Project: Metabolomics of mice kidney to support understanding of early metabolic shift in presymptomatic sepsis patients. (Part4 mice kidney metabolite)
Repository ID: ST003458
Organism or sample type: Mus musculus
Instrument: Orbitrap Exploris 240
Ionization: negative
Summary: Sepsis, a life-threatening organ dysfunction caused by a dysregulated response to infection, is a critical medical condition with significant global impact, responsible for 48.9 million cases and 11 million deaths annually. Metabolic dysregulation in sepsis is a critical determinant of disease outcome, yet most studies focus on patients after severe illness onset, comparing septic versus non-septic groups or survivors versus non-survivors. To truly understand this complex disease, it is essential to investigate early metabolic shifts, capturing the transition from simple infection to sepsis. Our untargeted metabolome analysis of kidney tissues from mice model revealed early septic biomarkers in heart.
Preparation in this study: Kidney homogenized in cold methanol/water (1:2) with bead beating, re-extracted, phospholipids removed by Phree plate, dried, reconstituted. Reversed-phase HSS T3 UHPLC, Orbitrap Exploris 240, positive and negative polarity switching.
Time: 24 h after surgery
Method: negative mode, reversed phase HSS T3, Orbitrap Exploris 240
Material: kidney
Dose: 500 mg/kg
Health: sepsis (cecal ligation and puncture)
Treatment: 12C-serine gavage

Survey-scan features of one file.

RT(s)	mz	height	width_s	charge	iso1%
370	271.070	1.7e5	3	-	-
370	336.170	1.6e5	3	-	-
370	439.179	1.5e5	3	-	-
370	532.163	1.4e5	3	-	-
370	398.187	1.3e5	3	-	-
370	514.252	1.1e5	3	-	-
370	411.165	1.0e5	3	-	-
370	630.384	9.7e4	4	-	-
370	506.944	9.3e4	3	-	-
370	338.984	8.8e4	3	-	-
370	457.303	8.7e4	5	-	-
370	375.188	8.5e4	5	-	-
370	433.257	8.3e4	3	-	-
370	461.325	8.1e4	4	-	-
370	318.167	4.0e5	3	-	-
370	518.320	3.6e5	3	1	25
370	346.209	3.3e5	3	-	-
370	372.214	3.0e5	3	-	-
370	324.133	2.9e5	3	-	-
370	145.051	2.8e5	3	-	-
370	366.215	2.8e5	3	-	-
370	712.437	2.7e5	3	1	34
370	451.169	2.1e5	3	-	-
370	300.204	2.1e5	2	-	-
370	552.782	2.0e5	3	-	-
370	669.336	1.8e5	3	-	-
370	407.207	1.7e5	3	-	-
370	642.322	1.6e5	3	-	-
370	575.304	1.4e5	4	-	-
370	248.060	1.3e5	3	-	-
370	635.856	1.2e5	3	-	-
370	521.286	1.1e5	2	1	33
370	326.130	9.2e4	4	-	-
370	434.227	8.7e4	2	-	-
370	458.262	8.0e4	3	-	-
371	402.149	2.8e5	5	1	17
371	859.407	2.4e5	3	2	71
371	432.161	2.4e5	3	-	-
371	380.146	2.1e5	3	-	-
371	465.272	2.0e5	2	-	-
371	354.144	2.0e5	3	-	-
371	148.044	1.6e5	3	-	-
371	233.103	1.2e5	6	-	-
371	548.331	9.2e4	4	-	-
372	509.213	5.9e5	3	1	22
372	117.056	5.3e5	2	-	-
372	427.220	4.8e5	3	-	-
372	587.230	2.4e5	3	-	-
372	554.284	2.4e5	3	-	-
372	536.233	2.1e5	3	-	-
372	370.002	2.0e5	3	-	-
372	142.051	1.8e5	3	-	-
372	335.034	1.7e5	3	-	-
372	519.242	1.6e5	3	-	-
372	495.282	1.5e5	3	-	-
372	524.270	1.5e5	6	-	-
372	709.354	1.5e5	2	-	-
372	441.210	1.4e5	3	-	-
372	551.244	1.4e5	3	-	-
372	493.233	1.3e5	3	-	-
372	336.157	1.1e5	7	-	-
372	229.119	1.0e5	3	-	-
372	376.037	7.9e4	3	-	-
372	338.149	4.7e5	3	-	-
372	432.235	4.3e5	2	-	-
372	380.031	4.2e5	3	1	17
372	416.165	4.1e5	4	1	24
372	359.193	3.7e5	3	-	-
372	500.235	3.6e5	3	-	-
372	538.289	3.6e5	3	-	-
372	364.036	3.5e5	3	-	-
372	568.299	3.4e5	3	-	-
372	354.008	2.3e5	3	-	-
372	666.347	2.3e5	3	-	-
372	471.226	2.2e5	3	-	-
372	130.059	1.8e5	3	-	-
372	365.043	1.5e5	3	-	-
372	340.146	1.5e5	3	-	-
372	303.096	1.4e5	3	-	-
372	437.252	1.3e5	3	-	-
372	333.107	1.1e5	3	-	-
372	306.146	1.0e5	3	-	-
372	775.826	9.8e4	3	-	-
372	325.005	9.5e4	3	-	-
373	514.213	5.7e5	3	-	-
373	470.226	3.4e5	3	-	-
373	530.283	3.3e5	3	-	-
373	259.130	2.9e5	3	-	-
373	400.220	2.9e5	3	-	-
373	463.216	2.5e5	3	-	-
373	386.154	2.0e5	3	-	-
373	371.230	1.8e5	3	1	23
373	316.152	1.7e5	5	-	-
373	189.077	1.6e5	3	-	-
373	319.984	1.2e5	4	-	-
373	274.986	1.2e5	3	-	-
373	446.227	1.1e5	3	-	-
373	291.102	1.0e5	3	-	-
373	770.852	1.0e5	3	-	-
373	733.388	1.0e5	3	2	99
